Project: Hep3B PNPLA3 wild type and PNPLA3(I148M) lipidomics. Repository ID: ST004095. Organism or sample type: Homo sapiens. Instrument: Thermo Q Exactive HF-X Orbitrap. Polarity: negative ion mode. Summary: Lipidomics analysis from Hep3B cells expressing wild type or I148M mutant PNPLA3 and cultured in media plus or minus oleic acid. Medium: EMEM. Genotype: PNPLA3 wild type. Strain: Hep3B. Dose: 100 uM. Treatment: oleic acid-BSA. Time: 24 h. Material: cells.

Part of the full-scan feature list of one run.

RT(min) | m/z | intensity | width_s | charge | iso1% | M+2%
8.44 | 763.5607 | 1.3e5 | 13 | 1 | 48 | 14
8.46 | 780.5191 | 5.3e4 | 18 | 1 | 69 | -
8.50 | 804.5180 | 4.3e4 | 9 | - | - | -
8.52 | 769.5054 | 1.3e5 | 9 | 1 | 55 | 22
8.54 | 855.5031 | 2.5e5 | 6 | 1 | 52 | 17
8.54 | 796.5136 | 2.3e5 | 15 | 1 | 45 | -
8.54 | 520.3771 | 9.9e4 | 8 | 1 | 38 | -
8.54 | 731.5350 | 8.6e4 | 20 | - | - | -
8.54 | 945.2033 | 6.2e4 | 6 | 1 | 68 | 80
8.57 | 1040.6375 | 1.7e5 | 7 | 1 | 56 | 19
8.57 | 920.5957 | 8.8e4 | 7 | 1 | 64 | -
8.57 | 764.4985 | 5.3e4 | 6 | - | - | -
8.57 | 355.3217 | 4.6e4 | 7 | - | - | -
8.57 | 778.4805 | 4.5e4 | 8 | 1 | 57 | -
8.61 | 761.5452 | 1.9e5 | 11 | 1 | 52 | -
8.63 | 708.4605 | 6.0e4 | 6 | - | - | -
8.66 | 805.4874 | 1.1e5 | 6 | 1 | 48 | -
8.69 | 869.5332 | 1.5e5 | 7 | 1 | 56 | -
8.70 | 691.5549 | 5.8e4 | 22 | 1 | 59 | -
8.72 | 228.9053 | 3.2e5 | 120 | - | - | -
8.72 | 743.4864 | 1.0e5 | 7 | - | - | -
8.72 | 901.5440 | 6.7e4 | 4 | 1 | 52 | -
8.72 | 717.4719 | 4.3e4 | 15 | - | - | -
8.73 | 872.5443 | 4.0e4 | 14 | - | - | -
8.75 | 815.5612 | 1.4e5 | 25 | - | - | -
8.76 | 666.4507 | 1.1e5 | 7 | 1 | 41 | -
8.78 | 1167.7005 | 9.1e4 | 6 | 1 | 63 | 42
8.78 | 348.9539 | 6.6e4 | 36 | - | - | -
8.80 | 734.4754 | 3.3e5 | 7 | 1 | 49 | 10
8.80 | 329.0324 | 1.8e5 | 155 | - | - | -
8.80 | 702.5873 | 1.5e5 | 25 | - | - | -
8.80 | 831.5047 | 5.2e4 | 11 | - | - | -
8.80 | 842.5554 | 4.3e4 | 12 | - | - | -
8.81 | 1066.6526 | 3.1e5 | 7 | 1 | 66 | 27
8.81 | 610.4450 | 7.8e4 | 18 | - | - | -
8.83 | 784.4914 | 4.0e4 | 11 | - | - | -
8.83 | 244.9004 | 3.7e4 | 37 | - | - | -
8.83 | 455.4106 | 3.6e4 | 8 | - | - | -
8.84 | 718.5740 | 1.4e5 | 25 | - | - | -
8.84 | 816.5652 | 7.7e4 | 26 | - | - | -
8.86 | 232.9862 | 1.8e5 | 59 | - | - | -
8.86 | 297.0589 | 4.6e4 | 15 | - | - | -
8.86 | 890.5171 | 3.9e4 | 13 | - | - | -
8.87 | 701.5838 | 2.7e5 | 27 | - | - | -
8.87 | 373.0501 | 3.9e4 | 8 | - | - | -
8.89 | 719.4882 | 3.1e5 | 8 | 1 | 34 | 13
8.89 | 221.8783 | 5.7e4 | 99 | - | - | -
8.90 | 212.9103 | 1.8e5 | 185 | - | - | -
8.90 | 1153.4364 | 4.9e4 | 10 | - | - | -
8.90 | 242.9943 | 4.8e4 | 56 | - | - | -
8.92 | 904.6007 | 1.3e5 | 6 | 1 | 55 | -
8.92 | 219.8782 | 1.0e5 | 75 | - | - | -
8.92 | 949.4717 | 7.2e4 | 4 | - | - | -
8.92 | 1091.4679 | 6.2e4 | 9 | - | - | -
8.92 | 868.5699 | 5.5e4 | 10 | - | - | -
8.92 | 215.1284 | 5.1e4 | 19 | - | - | -
8.92 | 210.8835 | 4.8e4 | 18 | - | - | -
8.92 | 204.9398 | 4.1e4 | 28 | - | - | -
8.93 | 955.4920 | 1.7e5 | 8 | 1 | 75 | -
8.93 | 1023.4800 | 9.2e4 | 9 | 1 | 68 | -
8.93 | 794.5546 | 9.1e4 | 13 | - | - | -
8.93 | 744.4863 | 5.8e4 | 5 | - | - | -
8.93 | 791.6126 | 5.6e4 | 7 | - | - | -
8.93 | 917.4800 | 5.4e4 | 12 | - | - | -
8.93 | 1017.4621 | 5.3e4 | 6 | - | - | -
8.93 | 229.1443 | 4.4e4 | 14 | - | - | -
8.95 | 271.0158 | 3.1e5 | 45 | - | - | -
8.95 | 749.6020 | 3.0e5 | 9 | 1 | 55 | -
8.95 | 811.5826 | 2.4e5 | 7 | - | - | -
8.95 | 726.6451 | 1.6e5 | 9 | 1 | 24 | -
8.95 | 407.1684 | 1.4e5 | 5 | - | - | -
8.95 | 214.4378 | 1.4e5 | 9 | - | - | -
8.95 | 264.9343 | 1.2e5 | 10 | - | - | -
8.95 | 722.5433 | 1.2e5 | 13 | - | - | -
8.95 | 841.6277 | 1.1e5 | 9 | 1 | 51 | -
8.95 | 839.6184 | 1.0e5 | 14 | 1 | 81 | -
8.95 | 473.2823 | 9.2e4 | 6 | - | - | -
8.95 | 681.6150 | 8.2e4 | 8 | - | - | -
8.95 | 829.5921 | 8.1e4 | 7 | 1 | 69 | -
8.95 | 481.3321 | 6.4e4 | 7 | - | - | -
8.95 | 743.5950 | 6.0e4 | 16 | - | - | -
8.95 | 210.9686 | 5.2e4 | 106 | - | - | -
8.95 | 227.0920 | 5.0e4 | 16 | - | - | -
8.95 | 756.5184 | 5.0e4 | 14 | - | - | -
8.95 | 228.9936 | 4.3e4 | 12 | - | - | -
8.95 | 204.9699 | 3.5e4 | 16 | - | - | -
8.96 | 620.4505 | 2.3e5 | 7 | 1 | 47 | -
8.96 | 949.5085 | 9.8e4 | 5 | - | - | -
8.96 | 1257.7311 | 6.7e4 | 8 | - | - | -
8.96 | 849.4934 | 5.3e4 | 7 | - | - | -
8.96 | 239.0921 | 5.2e4 | 28 | - | - | -
8.96 | 743.6340 | 4.1e4 | 25 | - | - | -
8.98 | 787.5218 | 2.7e5 | 14 | 1 | 59 | 16
8.98 | 552.4633 | 1.2e5 | 7 | - | - | -
8.98 | 923.4972 | 7.6e4 | 13 | - | - | -
8.98 | 922.5607 | 7.4e4 | 8 | 1 | 54 | -
8.98 | 991.4845 | 7.0e4 | 11 | - | - | -
8.98 | 218.8774 | 6.0e4 | 52 | - | - | -
8.98 | 430.0687 | 5.9e4 | 27 | - | - | -
8.99 | 227.9814 | 4.3e4 | 32 | - | - | -
8.99 | 234.9292 | 3.8e4 | 6 | - | - | -
9.01 | 780.4820 | 1.4e5 | 5 | - | - | -
9.01 | 1067.6548 | 4.5e4 | 5 | - | - | -
9.02 | 758.4767 | 6.1e4 | 15 | 1 | 58 | -
9.04 | 956.5619 | 1.4e5 | 5 | 1 | 58 | -
9.04 | 744.5942 | 4.3e4 | 17 | - | - | -
9.04 | 229.9054 | 3.8e4 | 12 | - | - | -
9.05 | 758.5410 | 4.7e4 | 5 | - | - | -
9.05 | 452.9226 | 4.3e4 | 13 | - | - | -
9.07 | 718.5744 | 9.6e4 | 12 | - | - | -
9.07 | 834.5097 | 5.5e4 | 7 | - | - | -
9.07 | 514.8929 | 3.9e4 | 14 | - | - | -
9.07 | 703.5909 | 3.5e4 | 6 | - | - | -
9.08 | 747.5086 | 1.7e5 | 22 | - | - | -
9.08 | 769.5052 | 6.7e4 | 6 | - | - | -
9.10 | 691.5548 | 4.9e4 | 18 | - | - | -
9.10 | 212.9643 | 4.8e4 | 12 | - | - | -
9.12 | 890.5176 | 5.2e4 | 20 | - | - | -
9.12 | 692.5590 | 4.1e4 | 6 | - | - | -
9.13 | 869.5186 | 2.5e5 | 6 | 1 | 59 | -
9.13 | 806.4971 | 1.9e5 | 9 | 1 | 54 | -
9.13 | 359.0706 | 5.5e4 | 53 | - | - | -
9.15 | 761.4943 | 4.4e4 | 7 | - | - | -
9.15 | 781.5215 | 3.8e4 | 11 | - | - | -
9.18 | 329.2331 | 4.2e4 | 9 | - | - | -
9.19 | 701.5839 | 2.8e5 | 27 | - | - | -
9.19 | 845.5331 | 2.0e5 | 10 | 1 | 64 | -
9.19 | 1151.7059 | 1.4e5 | 5 | 1 | 65 | -
9.19 | 1017.4983 | 6.1e4 | 18 | - | - | -
9.19 | 820.5679 | 5.2e4 | 13 | - | - | -
9.19 | 387.1025 | 4.8e4 | 53 | - | - | -
9.21 | 790.4852 | 1.4e5 | 13 | 1 | 38 | -
9.21 | 813.4937 | 4.5e4 | 15 | - | - | -
9.21 | 744.5927 | 3.8e4 | 13 | - | - | -
9.22 | 795.5873 | 2.5e5 | 20 | 1 | 47 | -
9.22 | 224.8798 | 6.7e4 | 61 | - | - | -
9.22 | 719.5726 | 5.5e4 | 13 | - | - | -
9.22 | 302.8311 | 5.2e4 | 33 | - | - | -
9.22 | 236.1051 | 5.0e4 | 9 | - | - | -
9.24 | 662.4760 | 1.3e5 | 10 | 1 | 35 | -
9.24 | 727.5998 | 8.4e4 | 20 | 1 | 54 | -
9.24 | 1011.4820 | 7.4e4 | 13 | - | - | -
9.24 | 745.9175 | 4.5e4 | 8 | - | - | -
9.24 | 1018.5042 | 4.2e4 | 6 | - | - | -
9.24 | 242.1757 | 3.7e4 | 15 | - | - | -
9.25 | 749.5997 | 2.2e5 | 20 | 1 | 38 | -
9.25 | 875.5077 | 9.3e4 | 10 | 1 | 67 | -
9.25 | 716.5318 | 7.5e4 | 8 | - | - | -
9.25 | 681.6147 | 6.8e4 | 19 | - | - | -
9.25 | 802.4646 | 6.6e4 | 6 | - | - | -
9.25 | 1446.0966 | 6.0e4 | 5 | - | - | -
9.25 | 842.5549 | 5.9e4 | 22 | - | - | -
9.25 | 1085.4872 | 5.7e4 | 7 | - | - | -
9.25 | 356.1437 | 5.3e4 | 13 | - | - | -
9.25 | 858.4741 | 4.9e4 | 12 | - | - | -
9.25 | 869.5716 | 3.8e4 | 10 | - | - | -
9.27 | 775.6175 | 6.4e4 | 15 | - | - | -
9.27 | 1079.4705 | 5.8e4 | 10 | - | - | -
9.27 | 749.5545 | 3.9e4 | 5 | - | - | -
9.27 | 791.6125 | 3.8e4 | 23 | - | - | -
9.28 | 634.4453 | 8.2e4 | 11 | - | - | -
9.28 | 943.4956 | 6.0e4 | 15 | - | - | -
9.28 | 236.9297 | 5.8e4 | 61 | - | - | -
9.28 | 215.0920 | 3.8e4 | 6 | - | - | -
9.30 | 810.5314 | 1.3e5 | 13 | - | - | -
9.30 | 657.4982 | 1.3e5 | 6 | 1 | 42 | -
9.31 | 898.5600 | 2.2e5 | 11 | 1 | 54 | 30
9.31 | 859.5289 | 4.3e4 | 13 | - | - | -
9.33 | 868.5703 | 8.2e4 | 15 | - | - | -
9.33 | 559.3999 | 6.6e4 | 9 | - | - | -
9.33 | 635.4483 | 3.5e4 | 4 | - | - | -
9.34 | 791.4874 | 4.1e4 | 7 | - | - | -
9.36 | 1054.6531 | 2.5e5 | 7 | 1 | 49 | 20
9.36 | 831.5031 | 8.2e4 | 7 | 1 | 67 | -
9.36 | 840.6198 | 3.9e4 | 15 | - | - | -
9.37 | 796.6361 | 4.8e4 | 14 | - | - | -
9.37 | 204.9397 | 3.6e4 | 6 | - | - | -
9.39 | 788.5230 | 5.5e4 | 16 | - | - | -
9.39 | 840.5062 | 4.2e4 | 11 | - | - | -
9.39 | 530.3094 | 3.8e4 | 26 | - | - | -
9.39 | 794.5361 | 3.6e4 | 5 | - | - | -
9.39 | 984.5207 | 3.5e4 | 12 | - | - | -
9.42 | 916.5323 | 1.1e5 | 15 | 1 | 60 | -
9.42 | 743.5509 | 6.0e4 | 8 | - | - | -
9.42 | 678.4713 | 4.5e4 | 8 | - | - | -
9.42 | 256.9549 | 4.1e4 | 12 | - | - | -
9.42 | 212.9643 | 3.9e4 | 25 | - | - | -
9.43 | 1287.7414 | 1.8e5 | 7 | 1 | 57 | 34
9.43 | 810.5083 | 1.5e5 | 5 | 1 | 61 | -
9.43 | 949.5080 | 1.2e5 | 7 | 1 | 68 | -
9.43 | 918.5453 | 7.3e4 | 14 | - | - | -
9.43 | 839.5046 | 6.8e4 | 6 | - | - | -
9.43 | 878.4716 | 4.9e4 | 15 | - | - | -
9.43 | 764.6063 | 4.7e4 | 12 | - | - | -
9.45 | 836.5443 | 1.1e5 | 15 | 1 | 49 | -
9.45 | 1086.6777 | 7.0e4 | 6 | - | - | -
9.45 | 227.9814 | 4.6e4 | 13 | - | - | -
9.45 | 326.1873 | 4.2e4 | 36 | - | - | -
9.45 | 383.3527 | 4.0e4 | 6 | - | - | -
9.46 | 797.5339 | 2.9e5 | 8 | - | - | -
